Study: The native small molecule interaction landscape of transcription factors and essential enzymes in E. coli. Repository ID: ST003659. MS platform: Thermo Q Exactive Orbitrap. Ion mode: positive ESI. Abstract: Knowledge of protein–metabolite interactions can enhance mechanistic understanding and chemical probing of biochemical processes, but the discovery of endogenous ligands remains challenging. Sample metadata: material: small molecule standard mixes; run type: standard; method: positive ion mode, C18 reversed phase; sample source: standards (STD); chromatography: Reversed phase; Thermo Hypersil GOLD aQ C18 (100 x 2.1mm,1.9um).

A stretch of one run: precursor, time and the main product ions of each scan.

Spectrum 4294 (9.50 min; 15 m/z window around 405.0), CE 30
[51.941, 12];[55.055, 13];[57.071, 31];[64.978, 33];[67.055, 15];[67.948, 7];[69.071, 13];[71.086, 20];
[74.830, 7];[80.948, 100];[81.070, 16];[82.945, 18];[83.050, 8];[83.086, 15];[85.102, 8];[89.060, 32];
[90.977, 27];[93.037, 20];[95.086, 21];[97.101, 14];[99.045, 8];[105.070, 12];[107.052, 23];[107.086, 11];
[109.101, 14];[123.042, 18];[123.117, 17];[129.018, 9];[133.086, 12];[195.122, 20];[210.848, 8];[217.916, 8];
[236.819, 8];[389.056, 9];[399.303, 44];[399.349, 30]

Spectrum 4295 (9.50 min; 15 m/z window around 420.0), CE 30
[51.941, 7];[57.071, 53];[64.978, 20];[69.070, 11];[71.086, 81];[80.948, 34];[81.071, 11];[82.945, 10];
[83.086, 13];[85.102, 50];[89.060, 20];[90.977, 18];[91.755, 9];[93.037, 8];[95.086, 14];[107.086, 6];
[109.102, 14];[119.086, 100];[120.089, 12];[123.042, 11];[123.116, 6];[127.148, 17];[133.086, 14];[149.023, 82];
[150.027, 6];[171.137, 6];[237.079, 39];[238.081, 11];[239.075, 6];[239.149, 16];[253.042, 12];[293.175, 7];
[413.266, 27];[413.324, 14];[417.347, 15];[418.349, 7]

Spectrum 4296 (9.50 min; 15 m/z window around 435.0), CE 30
[51.941, 18];[55.055, 17];[57.071, 18];[64.978, 56];[69.070, 21];[71.086, 20];[80.948, 98];[81.071, 18];
[82.946, 36];[83.086, 16];[85.102, 19];[89.060, 81];[90.977, 100];[95.086, 31];[97.102, 14];[98.984, 14];
[109.101, 19];[119.085, 12];[123.042, 22];[123.080, 13];[123.117, 14];[133.086, 37];[149.023, 13];[158.964, 21];
[181.071, 10];[203.881, 10];[219.876, 10];[226.951, 44];[237.079, 47];[239.148, 59];[240.150, 11];[313.273, 11];
[421.353, 20];[424.331, 10];[429.319, 38];[430.321, 14]

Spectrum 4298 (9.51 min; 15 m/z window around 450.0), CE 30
[57.071, 46];[59.061, 50];[62.982, 18];[64.978, 71];[67.055, 13];[69.070, 35];[71.086, 17];[74.097, 14];
[80.948, 88];[81.071, 22];[82.946, 25];[83.086, 19];[85.102, 25];[89.060, 81];[90.977, 20];[91.058, 24];
[95.086, 39];[97.102, 14];[109.101, 22];[119.086, 16];[133.086, 27];[135.117, 16];[149.023, 63];[167.034, 13];
[167.056, 13];[185.029, 16];[219.876, 12];[220.884, 17];[239.148, 50];[271.059, 92];[382.806, 23];[422.801, 26];
[428.135, 40];[443.335, 100];[444.338, 33];[445.162, 17]

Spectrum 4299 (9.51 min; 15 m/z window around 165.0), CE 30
[51.940, 17];[67.935, 14];[72.044, 16];[72.937, 10];[81.069, 15];[89.071, 22];[90.948, 18];[90.977, 12];
[93.037, 10];[93.070, 12];[96.938, 13];[102.948, 11];[104.964, 25];[107.086, 12];[109.065, 26];[114.948, 16];
[116.966, 14];[119.951, 22];[122.974, 23];[123.080, 22];[130.982, 11];[132.959, 52];[134.072, 21];[137.059, 12];
[146.974, 11];[150.969, 12];[153.091, 10];[157.018, 29];[158.017, 28];[158.154, 17];[159.013, 15];[163.039, 20];
[163.112, 100];[163.977, 13];[164.115, 12];[165.091, 11]

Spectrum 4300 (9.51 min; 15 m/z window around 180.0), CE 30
[51.941, 18];[58.066, 8];[61.011, 8];[67.936, 11];[73.029, 11];[80.945, 9];[81.070, 9];[83.930, 9];
[88.022, 8];[93.070, 8];[95.086, 13];[102.948, 16];[105.034, 10];[114.948, 9];[116.966, 33];[119.951, 19];
[121.101, 9];[123.081, 17];[130.982, 30];[132.102, 12];[132.959, 26];[137.096, 9];[144.997, 17];[149.023, 13];
[156.998, 8];[159.013, 100];[160.014, 14];[161.009, 12];[163.977, 22];[172.993, 10];[173.078, 13];[177.956, 18];
[178.107, 11];[179.034, 11];[179.106, 7];[180.101, 11]

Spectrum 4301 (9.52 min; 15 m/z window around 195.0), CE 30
[55.055, 13];[57.071, 25];[67.055, 11];[69.071, 37];[71.050, 9];[74.097, 44];[80.948, 16];[81.070, 20];
[83.086, 16];[89.060, 18];[93.037, 10];[93.070, 11];[95.050, 11];[95.086, 22];[100.076, 16];[105.070, 9];
[107.086, 14];[109.065, 9];[109.101, 15];[111.117, 20];[119.086, 10];[121.101, 18];[123.080, 12];[132.102, 24];
[135.117, 13];[137.096, 10];[139.112, 28];[156.998, 53];[172.993, 23];[185.029, 9];[187.009, 100];[188.009, 14];
[191.143, 16];[193.121, 11];[194.117, 9];[195.174, 19]

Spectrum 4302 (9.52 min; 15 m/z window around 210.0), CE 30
[51.941, 8];[57.071, 14];[61.011, 8];[62.019, 7];[67.055, 7];[69.070, 8];[80.948, 33];[81.070, 11];
[90.977, 8];[95.050, 10];[95.086, 11];[107.086, 7];[109.101, 7];[121.101, 7];[141.000, 18];[149.023, 18];
[156.998, 9];[158.027, 12];[160.917, 25];[163.977, 10];[171.014, 58];[172.014, 8];[174.932, 10];[175.903, 10];
[177.956, 13];[186.969, 35];[187.008, 30];[188.948, 13];[191.143, 8];[191.972, 8];[192.962, 20];[201.024, 94];
[202.025, 13];[202.963, 100];[209.116, 16];[209.153, 11]

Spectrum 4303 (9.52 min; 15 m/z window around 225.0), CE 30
[53.039, 10];[57.071, 16];[58.066, 11];[67.055, 12];[69.071, 15];[79.055, 12];[81.070, 15];[82.945, 10];
[83.086, 11];[85.065, 8];[90.977, 100];[91.055, 8];[93.037, 10];[93.070, 33];[95.050, 21];[95.086, 20];
[107.086, 9];[109.101, 14];[121.065, 13];[121.101, 14];[123.080, 10];[141.000, 20];[159.013, 13];[165.054, 20];
[171.014, 23];[185.030, 56];[187.009, 22];[192.961, 10];[201.024, 33];[215.040, 93];[216.040, 11];[217.019, 12];
[219.045, 13];[224.128, 57];[225.042, 14];[225.110, 9]

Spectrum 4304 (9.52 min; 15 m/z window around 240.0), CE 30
[51.941, 7];[57.071, 24];[58.066, 68];[67.055, 9];[69.071, 10];[71.086, 9];[73.048, 6];[81.070, 23];
[83.086, 7];[89.060, 6];[90.977, 7];[91.058, 17];[93.037, 7];[93.070, 5];[95.086, 14];[97.065, 5];
[107.053, 8];[107.086, 6];[109.101, 8];[121.101, 6];[123.117, 22];[171.014, 9];[201.024, 19];[209.116, 6];
[218.868, 7];[220.885, 6];[223.063, 24];[226.894, 12];[231.035, 19];[235.169, 8];[237.079, 100];[237.109, 6];
[237.146, 11];[238.080, 24];[239.071, 11];[239.163, 6]

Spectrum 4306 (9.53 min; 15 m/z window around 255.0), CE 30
[51.941, 27];[55.055, 15];[57.071, 50];[67.055, 23];[69.070, 23];[71.050, 12];[71.086, 19];[80.948, 29];
[81.070, 29];[83.086, 19];[88.076, 13];[90.977, 38];[93.037, 14];[93.070, 12];[95.086, 36];[97.065, 12];
[98.985, 26];[107.086, 19];[109.101, 26];[121.101, 12];[123.081, 12];[123.117, 15];[133.101, 12];[185.029, 21];
[209.117, 24];[215.040, 40];[218.868, 39];[220.884, 13];[233.153, 13];[245.050, 39];[249.184, 100];[250.188, 19];
[251.126, 29];[251.163, 13];[253.141, 29];[255.157, 11]

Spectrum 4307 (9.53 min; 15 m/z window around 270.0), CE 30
[51.941, 52];[55.055, 24];[57.071, 92];[67.055, 26];[67.936, 23];[69.071, 40];[70.066, 33];[71.086, 52];
[72.938, 17];[80.948, 17];[81.070, 42];[83.086, 28];[85.102, 27];[88.076, 59];[90.977, 21];[93.070, 14];
[95.086, 53];[97.101, 21];[102.091, 15];[102.948, 20];[106.087, 40];[107.086, 12];[109.101, 37];[121.101, 16];
[123.117, 17];[203.881, 14];[208.884, 20];[218.868, 100];[219.875, 39];[220.884, 74];[221.885, 19];[236.878, 35];
[256.264, 19];[265.178, 13];[267.120, 19];[269.136, 15]

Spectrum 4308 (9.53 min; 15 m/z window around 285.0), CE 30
[51.941, 21];[55.055, 11];[55.935, 9];[57.071, 26];[67.055, 10];[67.936, 14];[69.071, 21];[71.086, 13];
[72.938, 13];[80.948, 9];[81.070, 19];[83.086, 16];[84.938, 11];[88.076, 15];[90.948, 9];[95.086, 21];
[97.102, 12];[102.948, 34];[109.101, 14];[120.959, 8];[131.951, 8];[149.023, 12];[208.883, 25];[218.868, 46];
[219.872, 13];[220.884, 57];[221.884, 11];[226.894, 12];[236.879, 17];[242.248, 10];[248.878, 9];[281.295, 37];
[282.278, 100];[283.260, 11];[283.282, 14];[284.295, 28]

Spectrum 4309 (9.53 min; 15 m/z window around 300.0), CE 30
[51.941, 36];[55.055, 19];[57.071, 57];[64.978, 27];[67.055, 19];[69.070, 32];[71.086, 25];[80.948, 37];
[81.070, 29];[83.086, 27];[88.076, 24];[90.977, 80];[93.070, 17];[95.086, 46];[97.065, 16];[107.086, 15];
[109.101, 25];[123.080, 18];[123.117, 15];[135.117, 16];[149.023, 17];[208.882, 22];[218.868, 100];[219.871, 26];
[220.885, 43];[226.893, 38];[236.877, 38];[237.112, 17];[254.888, 23];[268.903, 15];[282.279, 20];[293.173, 23];
[295.116, 23];[295.188, 18];[295.223, 16];[299.061, 18]

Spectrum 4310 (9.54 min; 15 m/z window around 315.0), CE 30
[51.941, 11];[55.055, 13];[57.034, 15];[57.071, 62];[67.055, 16];[69.071, 25];[71.086, 36];[73.047, 10];
[75.027, 10];[77.042, 23];[79.022, 10];[80.948, 18];[81.070, 25];[83.086, 24];[85.102, 19];[91.058, 36];
[93.037, 33];[95.086, 28];[97.102, 16];[109.101, 21];[200.897, 10];[209.117, 47];[216.891, 11];[218.868, 27];
[220.884, 17];[225.042, 11];[237.112, 36];[255.122, 17];[309.203, 36];[309.326, 34];[310.309, 85];[311.099, 23];
[311.183, 14];[311.313, 20];[313.273, 100];[314.277, 23]

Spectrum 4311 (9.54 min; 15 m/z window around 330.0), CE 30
[55.055, 4];[57.071, 11];[64.978, 5];[67.055, 5];[69.071, 7];[71.086, 8];[75.027, 24];[77.042, 5];
[80.948, 9];[81.070, 7];[82.945, 4];[83.086, 6];[85.102, 5];[89.060, 4];[90.977, 3];[93.037, 100];
[93.070, 4];[94.037, 4];[95.086, 11];[97.102, 3];[98.985, 12];[109.101, 8];[123.117, 3];[218.869, 10];
[220.884, 4];[236.879, 3];[237.112, 3];[239.237, 4];[310.310, 3];[313.274, 8];[325.162, 4];[325.292, 38];
[326.295, 12];[327.077, 10];[327.179, 3];[330.336, 11]

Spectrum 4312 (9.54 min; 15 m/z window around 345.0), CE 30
[55.055, 14];[57.034, 10];[57.071, 46];[58.066, 25];[59.032, 12];[61.011, 21];[64.978, 8];[67.055, 11];
[69.070, 20];[71.086, 36];[73.047, 15];[75.027, 32];[77.042, 75];[79.021, 23];[80.948, 14];[81.070, 18];
[83.086, 19];[85.102, 19];[89.060, 7];[91.058, 68];[93.037, 100];[95.016, 9];[95.086, 20];[97.102, 16];
[105.073, 25];[109.101, 12];[111.117, 9];[119.088, 7];[123.117, 10];[329.323, 94];[330.326, 26];[331.326, 6];
[341.305, 66];[342.264, 26];[342.308, 18];[343.340, 10]

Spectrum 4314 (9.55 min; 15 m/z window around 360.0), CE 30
[55.055, 5];[57.071, 19];[64.978, 9];[67.055, 7];[69.071, 8];[71.086, 16];[75.027, 4];[80.948, 11];
[81.070, 13];[82.945, 5];[83.086, 9];[85.101, 7];[90.977, 12];[91.058, 4];[93.037, 18];[95.086, 15];
[97.101, 7];[107.052, 6];[109.102, 8];[123.042, 3];[123.080, 4];[123.117, 4];[218.868, 3];[226.951, 4];
[266.982, 6];[267.267, 6];[323.276, 7];[324.278, 4];[341.305, 19];[342.308, 4];[353.156, 3];[353.266, 100];
[354.269, 30];[355.276, 10];[356.352, 3];[358.368, 8]

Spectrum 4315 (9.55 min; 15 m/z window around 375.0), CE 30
[55.055, 29];[57.071, 34];[64.978, 62];[67.055, 28];[69.070, 47];[71.086, 35];[72.938, 24];[75.026, 23];
[77.042, 31];[80.948, 100];[81.070, 52];[82.945, 41];[83.086, 27];[88.076, 23];[89.060, 51];[90.977, 44];
[91.058, 69];[93.037, 72];[93.070, 25];[95.086, 42];[97.102, 18];[101.060, 15];[107.086, 18];[109.101, 43];
[111.045, 17];[123.042, 19];[123.116, 17];[129.054, 17];[133.086, 25];[167.055, 20];[195.122, 47];[219.877, 21];
[355.069, 18];[368.334, 20];[369.299, 29];[371.167, 15]

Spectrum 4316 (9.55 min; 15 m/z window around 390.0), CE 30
[55.055, 8];[57.071, 27];[64.978, 17];[67.055, 6];[69.070, 20];[71.086, 25];[80.948, 29];[81.070, 17];
[82.945, 9];[83.086, 11];[89.060, 20];[90.977, 13];[95.086, 14];[97.065, 8];[97.102, 7];[109.101, 11];
[111.080, 7];[111.117, 5];[112.112, 16];[119.086, 5];[121.101, 6];[123.042, 4];[123.117, 6];[133.086, 10];
[149.023, 100];[150.027, 9];[165.018, 5];[167.034, 17];[180.175, 6];[181.070, 8];[195.123, 23];[197.201, 33];
[198.185, 12];[377.356, 19];[383.299, 7];[385.294, 8]

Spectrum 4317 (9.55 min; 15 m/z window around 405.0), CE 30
[51.941, 16];[55.055, 13];[57.071, 28];[64.978, 50];[67.055, 18];[67.936, 10];[69.071, 23];[71.086, 29];
[80.948, 100];[81.070, 23];[82.945, 19];[83.086, 22];[85.102, 10];[89.060, 27];[90.977, 26];[93.037, 15];
[95.086, 34];[97.065, 9];[97.102, 12];[101.060, 10];[107.052, 30];[109.101, 35];[111.081, 12];[111.118, 10];
[123.043, 12];[123.117, 12];[133.086, 17];[147.065, 14];[151.373, 10];[161.972, 10];[163.074, 10];[195.123, 36];
[212.106, 9];[216.924, 12];[399.302, 44];[399.349, 43]

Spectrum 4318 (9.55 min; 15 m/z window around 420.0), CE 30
[57.071, 46];[64.978, 18];[67.055, 9];[69.071, 12];[71.086, 78];[80.948, 40];[81.070, 10];[82.945, 16];
[83.086, 6];[85.102, 42];[89.060, 22];[90.977, 22];[91.055, 7];[91.754, 7];[93.037, 10];[95.086, 10];
[97.065, 6];[107.052, 8];[109.101, 11];[119.086, 100];[120.089, 11];[123.042, 11];[127.148, 11];[133.086, 11];
[149.023, 70];[237.079, 43];[238.080, 11];[239.148, 19];[253.041, 6];[275.162, 7];[321.818, 7];[322.820, 6];
[413.266, 27];[413.325, 12];[414.270, 10];[417.342, 19]

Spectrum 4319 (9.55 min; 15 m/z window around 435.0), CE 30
[51.941, 11];[55.055, 7];[57.071, 16];[64.978, 27];[67.055, 8];[69.071, 15];[71.086, 17];[74.097, 9];
[80.948, 55];[81.070, 10];[82.945, 24];[83.086, 13];[89.060, 45];[90.977, 100];[95.086, 14];[97.102, 11];
[107.086, 9];[109.101, 16];[111.117, 8];[115.076, 7];[123.042, 11];[123.117, 7];[133.086, 22];[158.964, 46];
[185.029, 8];[203.880, 8];[219.875, 7];[226.951, 36];[237.079, 36];[238.080, 7];[239.148, 49];[421.349, 9];
[429.265, 10];[429.319, 30];[430.325, 8];[435.340, 9]

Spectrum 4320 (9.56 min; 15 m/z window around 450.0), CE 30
[51.941, 17];[55.055, 33];[57.071, 46];[59.061, 60];[64.978, 67];[67.055, 22];[69.071, 33];[71.086, 28];
[74.097, 23];[80.948, 94];[81.070, 32];[82.945, 32];[83.086, 19];[85.102, 19];[89.060, 83];[90.977, 50];
[91.058, 20];[95.086, 29];[97.101, 20];[109.101, 28];[119.086, 18];[121.101, 17];[123.042, 28];[123.081, 22];
[123.117, 24];[133.086, 37];[149.023, 78];[239.149, 48];[271.059, 100];[354.813, 19];[422.802, 19];[428.133, 38];
[443.334, 97];[444.337, 39];[445.159, 40];[447.095, 19]

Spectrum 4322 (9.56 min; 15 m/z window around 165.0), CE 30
[51.940, 19];[67.936, 15];[72.045, 16];[72.938, 13];[81.070, 16];[89.071, 20];[90.948, 20];[93.070, 11];
[95.086, 10];[96.938, 13];[102.948, 9];[104.964, 23];[107.086, 15];[109.065, 26];[109.101, 10];[114.948, 15];
[116.966, 13];[119.951, 19];[122.974, 24];[123.081, 20];[130.982, 14];[132.959, 47];[134.072, 16];[137.060, 11];
[146.974, 11];[150.969, 8];[153.091, 12];[157.018, 28];[158.017, 24];[158.154, 16];[159.013, 15];[163.039, 20];
[163.112, 100];[163.977, 15];[164.116, 13];[165.091, 9]

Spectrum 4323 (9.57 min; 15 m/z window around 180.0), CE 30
[51.941, 16];[58.066, 8];[61.011, 9];[67.936, 13];[73.029, 14];[80.946, 10];[81.070, 10];[88.022, 10];
[95.086, 11];[102.948, 15];[105.034, 10];[114.948, 8];[116.966, 40];[119.951, 21];[121.101, 11];[123.081, 16];
[130.982, 30];[132.102, 14];[132.959, 28];[137.096, 9];[144.960, 8];[144.997, 16];[149.023, 13];[156.998, 9];
[159.013, 100];[160.013, 14];[161.010, 12];[163.977, 21];[171.014, 9];[172.993, 12];[173.078, 12];[177.956, 15];
[178.107, 12];[179.034, 12];[179.106, 8];[180.101, 10]

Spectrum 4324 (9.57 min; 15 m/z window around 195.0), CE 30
[51.941, 11];[55.055, 15];[57.071, 29];[67.055, 14];[69.071, 36];[71.050, 11];[74.097, 48];[80.948, 17];
[81.070, 22];[83.086, 15];[89.060, 19];[93.070, 14];[95.050, 13];[95.086, 24];[100.076, 18];[107.086, 18];
[109.065, 10];[109.101, 17];[111.117, 16];[121.101, 15];[123.080, 14];[132.102, 27];[132.959, 14];[135.117, 11];
[137.096, 16];[139.112, 29];[156.998, 56];[167.070, 11];[172.993, 23];[187.009, 100];[188.008, 11];[191.086, 10];
[191.143, 20];[194.116, 11];[195.100, 10];[195.174, 29]

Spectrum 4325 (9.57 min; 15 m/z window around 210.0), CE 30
[51.941, 8];[57.071, 13];[61.011, 9];[62.019, 7];[69.071, 8];[80.948, 31];[81.070, 10];[90.977, 8];
[93.070, 7];[95.049, 12];[95.086, 11];[109.101, 7];[121.101, 7];[141.000, 17];[149.023, 17];[156.998, 10];
[158.027, 10];[160.917, 28];[163.977, 8];[171.014, 61];[172.014, 7];[174.932, 11];[175.904, 9];[177.956, 13];
[186.969, 36];[187.009, 31];[188.948, 12];[191.143, 8];[191.971, 9];[192.962, 18];[201.024, 92];[202.025, 11];
[202.964, 100];[207.137, 7];[209.116, 15];[209.153, 14]

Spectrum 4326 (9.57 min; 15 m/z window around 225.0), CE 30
[53.039, 6];[55.055, 5];[57.071, 9];[67.055, 5];[69.071, 6];[79.055, 6];[81.070, 10];[82.945, 5];
[83.086, 6];[90.977, 100];[91.054, 5];[93.070, 14];[95.050, 13];[95.086, 12];[107.086, 6];[109.065, 5];
[109.101, 7];[121.065, 7];[121.101, 9];[123.080, 5];[141.000, 8];[158.964, 8];[159.013, 9];[165.055, 10];
[171.014, 13];[185.029, 27];[187.009, 10];[192.962, 5];[201.024, 18];[215.040, 42];[216.041, 8];[217.019, 7];
[219.045, 6];[224.128, 23];[225.042, 5];[225.110, 5]

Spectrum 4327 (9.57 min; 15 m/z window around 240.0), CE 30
[51.941, 7];[55.055, 7];[57.071, 24];[58.066, 69];[67.055, 9];[69.071, 10];[71.086, 7];[73.047, 8];
[80.948, 6];[81.070, 25];[83.086, 8];[90.977, 6];[91.058, 19];[93.037, 7];[93.070, 6];[95.086, 15];
[107.053, 8];[107.086, 6];[109.101, 8];[121.101, 7];[123.080, 6];[123.117, 22];[171.014, 10];[201.024, 17];
[208.883, 6];[218.868, 7];[220.885, 6];[223.064, 29];[224.063, 6];[226.893, 14];[231.035, 17];[235.169, 10];
[237.079, 100];[237.147, 13];[238.080, 22];[239.072, 13]
